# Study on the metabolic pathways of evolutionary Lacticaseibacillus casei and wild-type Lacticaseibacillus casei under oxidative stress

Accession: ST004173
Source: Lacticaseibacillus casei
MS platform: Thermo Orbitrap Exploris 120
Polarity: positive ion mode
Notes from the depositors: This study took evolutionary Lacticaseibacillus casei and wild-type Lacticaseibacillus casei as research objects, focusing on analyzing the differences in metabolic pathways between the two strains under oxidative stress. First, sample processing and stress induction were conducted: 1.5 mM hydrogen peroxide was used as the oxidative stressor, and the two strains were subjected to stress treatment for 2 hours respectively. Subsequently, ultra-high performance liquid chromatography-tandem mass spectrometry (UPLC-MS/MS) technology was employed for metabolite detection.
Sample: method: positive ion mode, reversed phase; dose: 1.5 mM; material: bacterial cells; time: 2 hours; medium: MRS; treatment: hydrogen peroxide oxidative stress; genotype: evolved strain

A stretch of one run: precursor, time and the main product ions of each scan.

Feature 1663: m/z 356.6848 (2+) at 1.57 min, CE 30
strong (>30%): 159.0764 526.2981
medium (5-30%): 84.0805 127.0867 129.1023 155.0815 187.0717 187.1077 244.1652 301.1869 372.2227 469.2781 527.3008 597.3345

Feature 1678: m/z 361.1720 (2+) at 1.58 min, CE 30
strong (>30%): 86.0964 129.1023 133.0605 143.1180 173.0555 191.0663 201.1229 244.0922
medium (5-30%): 84.0808 145.0609 175.1199 198.0870 200.1394 216.0974

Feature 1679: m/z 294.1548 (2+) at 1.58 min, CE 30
strong (>30%): 84.0808 86.0964 120.0807 132.1017 147.0763 230.1385 258.1335 276.1438
medium (5-30%): 70.0651 72.0807 129.1023 130.0497 147.1132 174.1126

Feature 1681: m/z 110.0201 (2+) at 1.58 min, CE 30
strong (>30%): 77.9987 87.0040 89.5067 113.9636
medium (5-30%): 68.9934 78.5003 98.5119 131.9742
weak (<5%): 87.5052 88.0042

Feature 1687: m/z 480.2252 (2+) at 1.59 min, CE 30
strong (>30%): 101.0709 129.0658 129.1022 173.0557 294.6532 299.1713 588.2986
medium (5-30%): 145.0608 186.1235 199.0713 244.0929 414.1989 570.2881 589.3013

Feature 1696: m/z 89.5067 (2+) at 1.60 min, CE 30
strong (>30%): 77.9988 87.0040 113.9636
medium (5-30%): 42.0338 44.0495 68.9935 82.9965 89.5067 131.9742
weak (<5%): 78.5002 87.5054 98.5120

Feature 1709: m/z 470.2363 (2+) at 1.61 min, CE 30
strong (>30%): 147.0763 361.6829 625.3049 765.4000
medium (5-30%): 171.0765 313.1561 315.1667 427.2403 455.2368 485.2349 597.3084 626.3070 766.4041 793.3947

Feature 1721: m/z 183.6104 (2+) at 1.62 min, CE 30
strong (>30%): 86.0964 97.9688 110.0713 235.1190
medium (5-30%): 69.0699 70.0652 113.9637 116.0706 137.0792 138.0667 141.9586 156.0771 166.0603 253.1294

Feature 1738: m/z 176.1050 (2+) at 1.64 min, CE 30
strong (>30%): 84.0808 120.0807 129.1022
medium (5-30%): 76.0393 114.9713 121.0842 130.1056 149.0233 166.0864 277.1548 294.1818
weak (<5%): 135.9269 147.1135 169.0972

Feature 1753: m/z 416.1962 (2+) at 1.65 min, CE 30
strong (>30%): 129.1022 173.0557 294.6533 299.1715
medium (5-30%): 145.0607 186.1240 199.0713 216.0975 260.1249 414.1982 471.2226 475.2525 570.2859 588.2990

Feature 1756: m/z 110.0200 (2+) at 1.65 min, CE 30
strong (>30%): 77.9987 87.0040 89.5067 113.9636
medium (5-30%): 68.9934 78.5003 98.5119 131.9742
weak (<5%): 87.5053 88.0042

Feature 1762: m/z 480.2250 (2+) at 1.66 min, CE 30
strong (>30%): 101.0709 129.0660 129.1022 173.0555 294.6529 299.1715 588.2989
medium (5-30%): 145.0607 186.1232 199.0710 244.0927 414.1995 570.2870 589.3015

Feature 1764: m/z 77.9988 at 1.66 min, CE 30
strong (>30%): 46.3378 54.4658 57.3619 62.3487 69.1420 72.3278 77.9990

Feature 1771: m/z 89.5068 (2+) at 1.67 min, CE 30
strong (>30%): 77.9987 87.0040 113.9636
medium (5-30%): 42.0338 44.0495 68.9935 82.9965 89.5067 98.5119 131.9740
weak (<5%): 87.5053

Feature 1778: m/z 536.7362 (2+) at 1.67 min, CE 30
strong (>30%): 187.1078 758.3074 829.3741 886.3629 944.4084
medium (5-30%): 127.0866 129.0653 155.0821 244.1289 657.3317 701.2877 759.3108 772.3569 945.4171

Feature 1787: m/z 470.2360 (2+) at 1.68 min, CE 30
strong (>30%): 147.0764 625.3052 765.4009
medium (5-30%): 171.0765 313.1557 315.1660 361.6829 427.2411 455.2362 485.2355 597.3098 626.3086 766.4014 793.3996

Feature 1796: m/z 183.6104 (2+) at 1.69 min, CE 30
strong (>30%): 86.0964 110.0712 235.1189
medium (5-30%): 69.0699 70.0651 97.9687 113.9635 116.0705 138.0663 141.9585 156.0770 236.1222 253.1292
weak (<5%): 166.0609

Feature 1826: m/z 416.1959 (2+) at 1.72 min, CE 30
strong (>30%): 129.1022 173.0556 294.6528 299.1710 588.2988
medium (5-30%): 145.0607 186.1234 199.0712 216.0973 295.1535 414.1989 471.2174 475.2509 570.2866

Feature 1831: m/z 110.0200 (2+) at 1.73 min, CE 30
strong (>30%): 77.9987 87.0040 89.5067 113.9636
medium (5-30%): 68.9934 78.5002 98.5119 131.9742
weak (<5%): 87.5053 88.0042

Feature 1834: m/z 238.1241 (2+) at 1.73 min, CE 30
strong (>30%): 132.0806 170.0599 289.1618
medium (5-30%): 70.0650 84.0807 86.0964 112.0870 129.1020 130.0645 159.0913 163.5843 171.0636 272.1343 344.1677

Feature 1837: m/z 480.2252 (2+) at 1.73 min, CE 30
strong (>30%): 101.0709 129.0659 129.1023 173.0557 294.6537 299.1714 588.2990
medium (5-30%): 145.0607 186.1236 199.0711 244.0924 414.1994 570.2898 589.3011

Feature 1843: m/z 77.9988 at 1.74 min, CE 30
strong (>30%): 58.6604 73.4458

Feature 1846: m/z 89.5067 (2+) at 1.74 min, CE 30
strong (>30%): 77.9987 87.0040 113.9636
medium (5-30%): 42.0338 44.0494 68.9934 78.5001 82.9966 131.9742

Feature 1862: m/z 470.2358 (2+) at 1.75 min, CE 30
strong (>30%): 147.0763 455.2362 625.3049 765.4003
medium (5-30%): 171.0764 197.1042 313.1559 315.1664 361.6822 427.2413 485.2344 597.3102 626.3083 793.3934

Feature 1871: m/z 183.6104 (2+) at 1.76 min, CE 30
strong (>30%): 86.0964 110.0712 235.1188
medium (5-30%): 69.0699 70.0652 97.9687 116.0706 138.0664 141.9585 156.0766 166.0614 253.1294
weak (<5%): 113.9636 236.1219

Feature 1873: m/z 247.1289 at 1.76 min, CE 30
strong (>30%): 70.0651 72.0808 84.0444 118.0861
medium (5-30%): 84.0808 86.0964 102.0551 120.0812 129.1023 130.0496 136.0755 184.0968 230.1024 247.1295

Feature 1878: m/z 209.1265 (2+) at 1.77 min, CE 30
strong (>30%): 86.0964 181.0968 209.1286
medium (5-30%): 69.0700 70.0652 84.0445 112.0869 120.5762 129.1022 129.5819 132.1016 175.1183 258.1560 286.1491

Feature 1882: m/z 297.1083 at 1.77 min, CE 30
strong (>30%): 70.0287 136.0757 165.0545 182.0811 251.1022
medium (5-30%): 70.0652 74.0236 84.0809 86.0965 88.0394 122.0713 166.0723 205.0974 297.1052

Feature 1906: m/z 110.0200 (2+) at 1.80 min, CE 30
strong (>30%): 77.9987 87.0040 89.5067 113.9636
medium (5-30%): 68.9934 78.5003 98.5119 131.9742
weak (<5%): 87.5055

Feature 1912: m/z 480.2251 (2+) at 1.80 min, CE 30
strong (>30%): 101.0710 129.0660 129.1022 173.0558 294.6521 299.1716 588.2986
medium (5-30%): 155.0809 186.1239 199.0710 244.0927 414.1991 570.2907 589.3026

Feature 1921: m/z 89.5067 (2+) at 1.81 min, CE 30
strong (>30%): 77.9987 87.0040 113.9636
medium (5-30%): 42.0338 44.0494 68.9935 82.9966 87.5052 89.5067 131.9743

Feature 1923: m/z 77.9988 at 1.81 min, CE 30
strong (>30%): 45.1976 47.7210 56.7560 77.9989

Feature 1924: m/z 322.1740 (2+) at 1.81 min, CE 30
strong (>30%): 70.0651 72.0808 129.1022
medium (5-30%): 70.0287 84.0806 86.0963 127.0863 145.0603 226.1186 244.1656 301.1877 372.2327 401.2339 528.3157

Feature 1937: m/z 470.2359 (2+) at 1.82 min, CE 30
strong (>30%): 147.0763 361.6820 455.2368 625.3042 765.3986
medium (5-30%): 171.0764 197.1033 313.1545 315.1662 362.1827 427.2399 597.3107 626.3090 793.3928

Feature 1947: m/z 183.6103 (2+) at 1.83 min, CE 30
strong (>30%): 86.0964 97.9688 110.0713 113.9637 141.9586 235.1189
medium (5-30%): 69.0699 70.0651 116.0706 138.0662 156.0766 159.9687 166.0609 253.1292

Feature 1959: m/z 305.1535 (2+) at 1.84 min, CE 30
strong (>30%): 70.0651 86.0964 110.0712 244.1407
medium (5-30%): 129.1026 143.1179 144.1213 195.0400 225.6085 227.1138 231.1241 379.2058 407.2007 460.1952

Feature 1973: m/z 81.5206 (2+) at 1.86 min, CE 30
strong (>30%): 56.9648 58.5046 67.5100 70.0126 79.0178
medium (5-30%): 40.4940 42.0337 49.4993 53.0387 61.0075 79.8050 88.0227 90.5259 157.0517

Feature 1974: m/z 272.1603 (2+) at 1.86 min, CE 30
strong (>30%): 70.0651 127.0865 155.0814 215.1387
medium (5-30%): 72.0809 84.0807 86.0964 129.1023 159.0764 175.1186 255.1347

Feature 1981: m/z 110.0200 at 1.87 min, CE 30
strong (>30%): 77.9987 87.0039
medium (5-30%): 42.0338 68.9934
weak (<5%): 82.9965 88.0041

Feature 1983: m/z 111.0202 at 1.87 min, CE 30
strong (>30%): 78.9989 88.0042
medium (5-30%): 42.0338 77.9987 87.0040 89.0018 90.0081 97.0095 99.0133

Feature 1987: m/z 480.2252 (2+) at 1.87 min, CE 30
strong (>30%): 101.0709 129.0658 129.1022 173.0558 299.1714 588.2984
medium (5-30%): 145.0608 186.1233 199.0710 244.0928 294.6526 414.1994 570.2898 589.3029

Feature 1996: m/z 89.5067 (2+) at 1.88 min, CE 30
strong (>30%): 77.9987 87.0040 113.9636
medium (5-30%): 42.0338 44.0495 68.9935 82.9965 87.5055 89.5066 131.9742
weak (<5%): 78.5004

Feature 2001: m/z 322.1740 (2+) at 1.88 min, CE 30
strong (>30%): 70.0287 70.0651 72.0808 129.1022 244.1649 301.1869 372.2280 528.3132
medium (5-30%): 84.0807 86.0964 127.0866 145.0608 173.0556 226.1184

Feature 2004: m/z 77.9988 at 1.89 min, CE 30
strong (>30%): 42.0339 47.2647 56.9748

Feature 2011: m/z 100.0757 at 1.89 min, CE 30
strong (>30%): 100.0756
weak (<5%): 88.0042

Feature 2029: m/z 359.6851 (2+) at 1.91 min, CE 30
strong (>30%): 84.0807 475.2414
medium (5-30%): 86.0964 129.1022 130.0502 147.0762 185.1647 189.0867 476.2422 590.2682 591.2700
weak (<5%): 85.0843 272.1352

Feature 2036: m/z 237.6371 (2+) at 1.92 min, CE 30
strong (>30%): 69.0699 86.0964 197.1033 214.1298
medium (5-30%): 84.0444 102.0549 129.1023 132.1020 146.0600 197.1280 315.1776 342.1881 343.1714 360.1985

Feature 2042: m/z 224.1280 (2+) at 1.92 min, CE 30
strong (>30%): 165.0545 224.1279
medium (5-30%): 58.0651 86.0964 93.0699 121.0647 129.1022
weak (<5%): 60.0444 60.0808 69.0697 79.0540 84.0807 182.9618 200.9716

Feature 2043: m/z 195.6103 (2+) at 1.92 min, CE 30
strong (>30%): 84.0808 86.0963 89.0596 129.1019 130.0859 132.0807 147.1130 158.5863 159.0912 170.0599
medium (5-30%): 125.0711 130.0656 133.0855 154.9665

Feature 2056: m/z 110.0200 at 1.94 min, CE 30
strong (>30%): 77.9987 87.0040
medium (5-30%): 42.0338 68.9934
weak (<5%): 88.0042

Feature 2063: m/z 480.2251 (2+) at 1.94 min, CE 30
strong (>30%): 101.0708 129.0659 129.1022 173.0556 294.6525 299.1716 588.2986
medium (5-30%): 186.1234 199.0713 244.0927 414.1985 418.2291 570.2886 589.3005

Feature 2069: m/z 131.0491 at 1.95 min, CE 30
strong (>30%): 103.0541
medium (5-30%): 86.0964 131.0490

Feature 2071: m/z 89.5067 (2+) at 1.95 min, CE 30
strong (>30%): 77.9987 87.0040 113.9636
medium (5-30%): 42.0338 44.0495 68.9934 82.9965 89.5066 131.9743
weak (<5%): 78.5004 87.5055 98.5121

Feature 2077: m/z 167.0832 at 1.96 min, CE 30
strong (>30%): 121.0842
medium (5-30%): 120.0807
weak (<5%): 132.0525

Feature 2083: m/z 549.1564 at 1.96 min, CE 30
strong (>30%): 175.0078 176.0116 222.0205 238.0159 339.0787 367.0737 385.0844
medium (5-30%): 120.0809 166.0871 192.0105 220.0053 221.0133 295.0849 386.0876

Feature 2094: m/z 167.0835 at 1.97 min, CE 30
strong (>30%): 121.0842
medium (5-30%): 120.0808
weak (<5%): 132.0525

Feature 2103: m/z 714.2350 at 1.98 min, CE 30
strong (>30%): 175.0078 294.0812
medium (5-30%): 193.0187 221.0135 340.0865 385.0841

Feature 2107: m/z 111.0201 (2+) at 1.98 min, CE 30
strong (>30%): 78.9988 88.0042 90.5068 99.5121
medium (5-30%): 77.9987 78.5003 87.0040 87.5053 89.0018 97.0095 99.0135 113.9636 115.9640 133.9746

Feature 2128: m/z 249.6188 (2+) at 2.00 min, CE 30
strong (>30%): 86.0964 195.0868
medium (5-30%): 70.0288 70.0651 72.0809 75.0554 88.0755 110.0713 132.1021 145.0608 178.0612 263.1502 349.1253 367.1352

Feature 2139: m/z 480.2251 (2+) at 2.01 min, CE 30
strong (>30%): 101.0709 129.0656 129.1022 173.0555 294.6524 299.1711 588.2991
medium (5-30%): 145.0609 186.1236 199.0716 244.0935 414.2015 570.2869 589.3033

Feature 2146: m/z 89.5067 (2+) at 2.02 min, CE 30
strong (>30%): 77.9987 87.0040 113.9636
medium (5-30%): 42.0338 44.0494 68.9934 82.9965 89.5066 131.9739
weak (<5%): 98.5119

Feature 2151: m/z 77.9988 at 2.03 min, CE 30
strong (>30%): 42.0339 72.9370 77.9987
medium (5-30%): 43.9438 47.3795 62.2331

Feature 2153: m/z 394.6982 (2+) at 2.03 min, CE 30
strong (>30%): 86.0601 86.0965 143.1178 309.6460 505.2367 618.2853
medium (5-30%): 84.0807 129.1026 143.0815 171.1135 310.1477 448.2141 506.2380 619.2874

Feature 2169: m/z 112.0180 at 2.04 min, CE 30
strong (>30%): 79.9967 89.0020
medium (5-30%): 42.0338 70.9418 88.0041 98.0073 100.0139
weak (<5%): 70.9580 90.0005 101.0116

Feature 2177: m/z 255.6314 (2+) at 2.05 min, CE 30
strong (>30%): 69.0336 70.0651 86.0964 116.0706 166.0613 251.1502
medium (5-30%): 85.0281 110.0712 120.0805 127.0387 175.0964 230.1392 234.1228 253.1298

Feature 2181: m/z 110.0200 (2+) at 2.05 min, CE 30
strong (>30%): 77.9987 87.0040 89.5067 113.9636
medium (5-30%): 68.9934 98.5119 131.9742
weak (<5%): 78.5003 87.5054 88.0042

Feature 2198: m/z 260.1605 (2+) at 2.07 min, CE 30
strong (>30%): 86.0964 157.1335
medium (5-30%): 70.0289 84.0808 129.1019 185.1285 189.1233
weak (<5%): 147.0763

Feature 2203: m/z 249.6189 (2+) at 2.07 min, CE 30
strong (>30%): 86.0964 195.0871
medium (5-30%): 70.0286 70.0652 75.0553 88.0758 110.0714 132.1021 145.0609 167.0917 178.0614 217.6120 263.1507 367.1363

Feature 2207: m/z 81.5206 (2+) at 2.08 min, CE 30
strong (>30%): 56.9649 58.5046 67.5100 70.0127 79.0178
medium (5-30%): 42.0339 49.4994 53.0387 61.0074 62.9901 79.0545 88.0233 90.5255 154.7051

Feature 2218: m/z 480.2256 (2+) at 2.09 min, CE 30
strong (>30%): 101.0711 129.0662 129.1023 173.0558 294.6530 299.1716 588.2989
medium (5-30%): 155.0817 186.1231 199.0718 244.0930 301.1141 414.1978 589.3036

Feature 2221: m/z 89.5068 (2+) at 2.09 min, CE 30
strong (>30%): 77.9988 87.0040 113.9637
medium (5-30%): 42.0338 44.0495 68.9935 82.9965 131.9743
weak (<5%): 78.5003 87.5053 89.5068

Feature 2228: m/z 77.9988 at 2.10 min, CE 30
strong (>30%): 64.1297 77.9986

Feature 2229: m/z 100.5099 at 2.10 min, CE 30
strong (>30%): 100.0756
weak (<5%): 100.0393

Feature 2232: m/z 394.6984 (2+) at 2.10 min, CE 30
strong (>30%): 86.0601 86.0964 143.1179 309.6457 505.2368 618.2841
medium (5-30%): 84.0809 129.1024 143.0822 171.1131 310.1476 448.2138 506.2397 619.2877

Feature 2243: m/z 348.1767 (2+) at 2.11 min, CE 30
strong (>30%): 86.0964 173.1284 201.1233 217.0815 229.1185
medium (5-30%): 102.0551 120.0657 129.1022 136.0619 148.0600 183.1122 203.1028 235.0914 330.1661

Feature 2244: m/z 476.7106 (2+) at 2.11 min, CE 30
strong (>30%): 157.1336 185.1287 487.2151
medium (5-30%): 102.0551 129.1024 133.0605 226.1187 327.1684 327.6299 355.1615 390.1977 459.2210 556.2687 670.3176

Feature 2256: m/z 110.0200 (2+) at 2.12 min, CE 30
strong (>30%): 77.9987 87.0040 89.5067 113.9636
medium (5-30%): 68.9934 98.5119 131.9741
weak (<5%): 78.5004 87.5054 88.0042

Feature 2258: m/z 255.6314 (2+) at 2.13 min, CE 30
strong (>30%): 69.0335 70.0651 116.0704 166.0614 251.1491
medium (5-30%): 85.0286 86.0965 110.0711 127.0388 156.0766 161.5787 206.0925 234.1226 329.1599

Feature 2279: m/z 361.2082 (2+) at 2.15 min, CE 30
strong (>30%): 86.0964
medium (5-30%): 129.1022 131.1179 213.0876 225.1237 230.1132 231.0975 242.1503 248.1246
weak (<5%): 110.0714 214.1549 343.1982

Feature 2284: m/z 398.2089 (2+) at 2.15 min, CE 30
strong (>30%): 187.1076 427.2401 581.3159 609.3104
medium (5-30%): 127.0867 155.0815 197.1031 214.1304 244.1292 341.1807 455.2361 582.3151 610.3118 641.3372

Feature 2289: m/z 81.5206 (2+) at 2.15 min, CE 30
strong (>30%): 49.4994 56.9649 58.5046 61.0074 67.5097 70.0125 79.0179
medium (5-30%): 42.0339 42.8508 53.0386 61.9763 62.9901 88.0232 96.8709

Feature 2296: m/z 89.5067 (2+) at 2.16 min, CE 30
strong (>30%): 77.9987 87.0040 113.9636
medium (5-30%): 42.0338 44.0495 68.9935 82.9966 89.5066 98.5119 131.9740
weak (<5%): 78.5005 87.5053

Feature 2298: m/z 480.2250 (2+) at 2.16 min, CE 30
strong (>30%): 101.0707 129.0659 129.1022 173.0550 299.1714 588.2976
medium (5-30%): 185.1651 186.1237 244.0923 294.6533 396.1803 414.1979 471.2191 589.3016

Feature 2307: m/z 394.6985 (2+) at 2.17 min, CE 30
strong (>30%): 86.0600 86.0964 143.1179 309.6456 505.2364 618.2844
medium (5-30%): 143.0811 171.0764 171.1128 245.1240 310.1471 448.2137 506.2378 619.2858

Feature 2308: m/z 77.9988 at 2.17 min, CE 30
strong (>30%): 42.1532 42.4427 46.7621 67.1754 77.9985

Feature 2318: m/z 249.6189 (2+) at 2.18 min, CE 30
strong (>30%): 86.0964
medium (5-30%): 70.0651 88.0390 88.0758 110.0713 132.1018 167.0931 178.0611 195.0860 217.6105 226.6156 263.1492 310.1146 338.1077

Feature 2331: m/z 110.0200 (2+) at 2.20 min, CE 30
strong (>30%): 77.9987 87.0040 89.5067 113.9636
medium (5-30%): 68.9934 78.5003 98.5119 131.9742
weak (<5%): 87.5054

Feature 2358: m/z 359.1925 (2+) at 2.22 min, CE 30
strong (>30%): 189.0870
medium (5-30%): 86.0600 86.0965 129.1021 143.1178 147.1130
weak (<5%): 84.0808 147.0766 185.1653

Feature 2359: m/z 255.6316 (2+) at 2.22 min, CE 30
strong (>30%): 69.0335 70.0651 86.0962 110.0713 116.0706 127.0389 251.1501
medium (5-30%): 85.0285 120.0807 166.0608 175.0957 234.1240 235.1181 329.1604

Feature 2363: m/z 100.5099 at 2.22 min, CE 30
strong (>30%): 100.0756
weak (<5%): 100.0397

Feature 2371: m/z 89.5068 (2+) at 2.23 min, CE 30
strong (>30%): 77.9987 87.0040 113.9636
medium (5-30%): 42.0338 44.0495 68.9934 82.9965 131.9741
weak (<5%): 89.5066 98.5121
